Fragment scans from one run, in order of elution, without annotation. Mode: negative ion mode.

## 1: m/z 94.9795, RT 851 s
{"peaks": [[76.9688, 100], [77.7316, 1], [77.7463, 2], [77.7687, 2], [94.9794, 34]]}

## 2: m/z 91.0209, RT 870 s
{"peaks": [[51.1062, 2], [51.8185, 2], [59.9659, 8], [65.4638, 2], [69.5066, 2], [70.2420, 2], [74.9896, 100], [75.1513, 2], [75.9609, 5], [77.7095, 2], [77.7231, 3], [77.7310, 4], [77.7362, 4], [77.7434, 8], [77.7565, 4], [77.7674, 11], [77.7714, 3], [77.7769, 6], [77.7815, 2], [80.8454, 2], [91.0209, 11]]}

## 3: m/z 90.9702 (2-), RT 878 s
{"peaks": [[55.1990, 2], [59.9660, 14], [62.6727, 2], [74.9896, 100], [75.9609, 9], [77.7214, 3], [77.7330, 7], [77.7444, 9], [77.7576, 2], [77.7672, 10], [77.7761, 4], [77.7814, 3], [77.7910, 2], [86.6088, 2], [86.9687, 2], [90.9702, 51], [93.0002, 75], [93.4752, 2], [104.5077, 2]]}

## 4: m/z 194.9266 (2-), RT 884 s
{"peaks": [[77.7243, 1], [77.7341, 2], [77.7440, 1], [77.7491, 1], [77.7635, 1], [77.7667, 1], [77.7712, 1], [77.7765, 2], [77.7782, 1], [77.7834, 1], [79.9562, 2], [96.9589, 100], [121.4489, 1], [121.4606, 1], [121.4786, 1], [121.4975, 2], [121.5071, 2], [121.5218, 1], [121.5315, 1], [176.8944, 3], [177.9025, 2], [194.9267, 1]]}

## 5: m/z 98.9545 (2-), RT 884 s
{"peaks": [[59.0706, 1], [60.4282, 1], [63.8676, 1], [77.7235, 1], [77.7333, 2], [77.7385, 1], [77.7430, 1], [77.7484, 3], [77.7577, 1], [77.7703, 4], [77.7769, 1], [77.7825, 2], [79.9560, 1], [81.9519, 15], [86.9735, 1], [98.9548, 100], [116.9332, 2]]}

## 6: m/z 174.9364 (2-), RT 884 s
{"peaks": [[70.7996, 1], [74.5138, 1], [76.9689, 33], [77.7231, 3], [77.7340, 5], [77.7441, 7], [77.7491, 3], [77.7550, 1], [77.7597, 2], [77.7676, 8], [77.7719, 3], [77.7759, 2], [77.7810, 4], [77.7888, 2], [77.7938, 1], [94.9794, 24], [95.6014, 1], [96.9589, 9], [121.4541, 3], [121.4748, 9], [121.4948, 5], [121.5017, 2], [121.5041, 3], [121.5104, 3], [121.5208, 4], [121.5357, 3], [121.5443, 2], [124.4280, 1], [146.7529, 1], [156.9258, 89], [174.9365, 100], [183.9802, 2]]}

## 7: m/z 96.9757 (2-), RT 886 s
{"peaks": [[77.7441, 4], [79.9562, 100]]}

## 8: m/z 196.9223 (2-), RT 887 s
{"peaks": [[55.1551, 3], [77.7203, 6], [77.7253, 5], [77.7367, 12], [77.7467, 16], [77.7620, 4], [77.7654, 15], [77.7708, 11], [77.7786, 14], [77.7839, 6], [82.9746, 4], [96.9588, 89], [98.9548, 72], [98.9626, 13], [99.9242, 11], [116.9272, 100], [121.4272, 7], [121.4489, 13], [121.4606, 5], [121.4695, 23], [121.4801, 8], [121.4908, 14], [121.5009, 10], [121.5164, 21], [121.5264, 12], [121.5331, 6], [121.5430, 7], [135.5453, 4], [216.2542, 4]]}

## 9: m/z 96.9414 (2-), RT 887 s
{"peaks": [[79.9562, 100]]}

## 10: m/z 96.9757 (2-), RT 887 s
{"peaks": [[77.7469, 4], [77.7677, 4], [79.9562, 100]]}

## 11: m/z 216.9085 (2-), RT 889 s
{"peaks": [[58.9576, 2], [75.8522, 2], [77.7180, 2], [77.7286, 3], [77.7384, 3], [77.7426, 10], [77.7536, 3], [77.7613, 4], [77.7665, 9], [77.7734, 4], [77.7787, 3], [79.9561, 5], [83.6776, 2], [83.8308, 2], [91.6640, 2], [93.4789, 3], [96.5841, 2], [96.9588, 100], [99.6768, 2], [103.5505, 2], [121.4108, 2], [121.4214, 3], [121.4420, 3], [121.4609, 4], [121.4716, 11], [121.4901, 10], [121.5059, 4], [121.5162, 9], [121.5226, 2], [121.5301, 3], [125.4730, 2], [126.4265, 2], [167.7135, 2], [183.9005, 2], [213.1587, 5], [216.9094, 3]]}

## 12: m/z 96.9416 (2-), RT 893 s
{"peaks": [[77.7653, 4], [79.9562, 100]]}

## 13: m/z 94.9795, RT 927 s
{"peaks": [[76.9689, 100], [94.9794, 38]]}

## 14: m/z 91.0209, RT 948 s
{"peaks": [[59.9660, 12], [70.6399, 2], [74.9896, 100], [75.9610, 4], [77.7203, 3], [77.7286, 2], [77.7335, 4], [77.7414, 7], [77.7469, 5], [77.7551, 4], [77.7656, 10], [77.7706, 3], [77.7764, 6], [77.7810, 4], [77.7985, 2], [91.0210, 10]]}

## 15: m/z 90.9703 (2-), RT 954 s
{"peaks": [[53.0206, 2], [59.9661, 16], [65.9045, 2], [74.9896, 100], [75.9609, 7], [77.7176, 2], [77.7281, 3], [77.7332, 4], [77.7383, 3], [77.7435, 8], [77.7542, 3], [77.7614, 3], [77.7670, 7], [77.7741, 5], [77.7874, 3], [81.5629, 1], [90.9701, 53], [93.0001, 69], [108.2641, 2], [109.2269, 2]]}

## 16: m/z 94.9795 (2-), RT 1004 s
{"peaks": [[76.9689, 100], [77.7192, 1], [77.7323, 2], [77.7395, 1], [77.7451, 1], [77.7524, 1], [77.7628, 2], [77.7690, 2], [77.7783, 1], [94.9794, 35]]}

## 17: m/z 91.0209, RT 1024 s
{"peaks": [[57.0282, 2], [59.9662, 9], [74.9896, 100], [75.8050, 2], [75.9437, 1], [75.9610, 6], [77.7071, 2], [77.7169, 3], [77.7215, 2], [77.7317, 5], [77.7407, 8], [77.7499, 2], [77.7553, 3], [77.7624, 6], [77.7680, 4], [77.7748, 5], [77.7794, 3], [77.7870, 2], [91.0209, 10]]}

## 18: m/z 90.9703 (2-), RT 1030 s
{"peaks": [[59.9661, 16], [66.8349, 2], [74.9896, 100], [75.9610, 6], [77.7185, 3], [77.7260, 2], [77.7309, 6], [77.7383, 3], [77.7429, 8], [77.7503, 2], [77.7559, 3], [77.7644, 10], [77.7700, 3], [77.7746, 3], [77.7789, 2], [77.7893, 2], [80.9607, 2], [85.1734, 2], [90.9702, 57], [93.0001, 73], [103.7045, 2]]}

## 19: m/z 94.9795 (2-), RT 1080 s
{"peaks": [[58.9707, 1], [76.9688, 100], [77.7292, 1], [77.7404, 2], [77.7667, 2], [77.7756, 1], [94.9794, 32]]}

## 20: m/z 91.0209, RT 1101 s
{"peaks": [[59.9661, 10], [63.4130, 1], [74.9896, 100], [75.9610, 5], [77.7173, 3], [77.7281, 5], [77.7330, 1], [77.7392, 7], [77.7462, 3], [77.7578, 5], [77.7630, 8], [77.7665, 2], [77.7711, 3], [77.7754, 2], [79.4898, 1], [91.0209, 11]]}

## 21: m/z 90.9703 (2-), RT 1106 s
{"peaks": [[59.5911, 1], [59.9661, 15], [61.6789, 1], [62.2199, 1], [68.2922, 1], [74.9896, 100], [75.6976, 1], [75.9610, 6], [77.7181, 2], [77.7304, 6], [77.7428, 8], [77.7563, 2], [77.7647, 8], [77.7749, 5], [77.7803, 2], [90.9702, 51], [93.0001, 68], [93.4779, 2]]}

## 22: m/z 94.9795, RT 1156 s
{"peaks": [[58.9707, 1], [76.9689, 100], [94.9794, 33]]}

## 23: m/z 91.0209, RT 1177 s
{"peaks": [[59.9661, 10], [60.0527, 1], [63.6663, 1], [66.2764, 1], [67.1135, 1], [74.9896, 100], [75.9611, 5], [77.7298, 3], [77.7398, 4], [77.7456, 4], [77.7561, 1], [77.7645, 7], [77.7729, 2], [77.7780, 4], [77.8002, 1], [91.0208, 10]]}

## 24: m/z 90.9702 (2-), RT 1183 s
{"peaks": [[54.9299, 1], [59.9661, 16], [64.9890, 1], [69.5169, 1], [72.1655, 1], [74.9896, 100], [75.9610, 5], [77.7211, 2], [77.7317, 5], [77.7421, 7], [77.7535, 2], [77.7612, 2], [77.7666, 7], [77.7744, 3], [77.8012, 1], [80.8435, 1], [90.9701, 40], [93.0001, 61]]}

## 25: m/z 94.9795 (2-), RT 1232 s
{"peaks": [[76.9689, 100], [77.7288, 1], [77.7436, 2], [77.7644, 3], [77.7773, 2], [94.9794, 34]]}

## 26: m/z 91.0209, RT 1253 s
{"peaks": [[59.9661, 11], [74.9896, 100], [75.9610, 4], [77.7189, 2], [77.7235, 2], [77.7317, 4], [77.7388, 3], [77.7442, 5], [77.7482, 2], [77.7618, 5], [77.7672, 3], [77.7725, 3], [77.7772, 2], [77.7984, 1], [91.0210, 11]]}

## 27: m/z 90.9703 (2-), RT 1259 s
{"peaks": [[59.9661, 16], [67.1659, 1], [69.3427, 1], [74.9896, 100], [75.9611, 7], [77.7096, 2], [77.7198, 2], [77.7298, 3], [77.7343, 3], [77.7388, 3], [77.7442, 5], [77.7536, 2], [77.7585, 2], [77.7604, 2], [77.7661, 6], [77.7731, 3], [77.7780, 3], [77.7981, 2], [90.9702, 48], [93.0002, 66]]}

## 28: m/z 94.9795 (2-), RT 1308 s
{"peaks": [[58.9707, 2], [76.9688, 100], [77.7314, 1], [77.7399, 3], [77.7602, 2], [77.7661, 2], [77.7722, 1], [77.7771, 1], [94.9794, 36]]}

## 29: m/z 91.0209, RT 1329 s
{"peaks": [[59.9662, 10], [62.4640, 1], [74.9896, 100], [75.9608, 5], [77.7170, 2], [77.7298, 5], [77.7373, 3], [77.7430, 5], [77.7504, 2], [77.7569, 2], [77.7609, 4], [77.7664, 4], [77.7763, 3], [91.0208, 11]]}

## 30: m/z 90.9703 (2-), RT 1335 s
{"peaks": [[59.9661, 15], [60.3528, 1], [72.1586, 1], [73.1349, 1], [74.9896, 100], [75.9609, 7], [77.7186, 3], [77.7288, 4], [77.7390, 5], [77.7444, 3], [77.7624, 7], [77.7757, 5], [90.9702, 45], [93.0001, 69], [93.4755, 1], [94.9719, 1], [105.9672, 1]]}

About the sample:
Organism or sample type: Homo sapiens
MS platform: Thermo Q Exactive HF hybrid Orbitrap
Study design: Pancreatic cancer cells were treated with the glutamine antagonist DON or vehicle to test how broad glutamine antagonism affects metabolism. Lipidomics of treated cells examined changes in membrane lipids.
Material: cultured PDAC cells
Treatment: DON (6-diazo-5-oxo-L-norleucine)
Sample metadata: chromatography: HILIC; WatersTM CSH-C18 (2.1 x100 mm, 1.7 μm)
Study: Targeting Pancreatic Cancer Metabolic Dependencies through Glutamine Antagonism (Lipidomics-human)
